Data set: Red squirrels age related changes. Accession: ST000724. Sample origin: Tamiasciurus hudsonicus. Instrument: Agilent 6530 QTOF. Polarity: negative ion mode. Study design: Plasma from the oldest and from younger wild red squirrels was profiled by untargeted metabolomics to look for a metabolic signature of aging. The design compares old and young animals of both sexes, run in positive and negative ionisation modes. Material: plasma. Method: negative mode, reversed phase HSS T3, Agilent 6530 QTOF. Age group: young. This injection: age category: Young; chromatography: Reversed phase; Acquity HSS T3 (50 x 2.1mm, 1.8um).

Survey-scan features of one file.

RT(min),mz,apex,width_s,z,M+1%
17.10,405.213,5.1e3,5,1,23
17.10,239.129,5.0e3,5,1,14
17.11,253.107,1.9e3,5,-,-
17.12,201.149,7.6e3,5,-,-
17.13,493.245,2.6e3,13,1,45
17.13,339.217,2.4e3,6,1,34
17.17,345.209,2.7e3,5,1,33
17.20,397.220,3.1e3,9,-,-
17.20,331.244,2.2e3,5,-,-
17.22,274.184,3.2e3,5,1,24
17.23,215.165,4.5e3,5,1,15
17.23,323.184,4.3e3,5,1,22
17.23,496.273,4.0e3,15,-,-
17.24,389.088,8.3e3,13,1,21
17.24,228.160,2.2e3,7,-,-
17.25,515.286,2.3e3,7,-,-
17.25,242.948,1.6e3,9,-,-
17.27,571.258,3.8e3,15,1,37
17.28,512.268,1.1e4,10,-,-
17.28,335.222,3.7e3,7,1,25
17.28,331.240,2.3e3,4,-,-
17.29,387.174,1.8e3,2,1,36
17.30,651.341,1.6e3,6,1,37
17.30,513.274,6.1e3,9,-,-
17.30,511.264,2.5e3,7,-,-
17.30,381.226,2.5e3,5,1,31
17.32,477.249,4.3e3,5,1,39
17.34,515.259,3.0e3,4,-,-
17.35,213.149,3.5e3,5,-,-
17.35,347.186,2.8e3,7,-,-
17.35,391.231,1.9e3,3,-,-
17.35,255.080,1.8e3,5,-,-
17.38,365.203,2.0e3,11,-,-
17.38,494.255,1.6e3,10,-,-
17.39,497.276,3.0e3,8,-,-
17.39,495.260,2.0e3,8,-,-
17.42,359.172,5.0e3,25,1,23
17.42,175.022,1.9e3,18,-,-
17.42,334.165,1.8e3,3,-,-
17.43,298.184,6.4e3,5,1,25
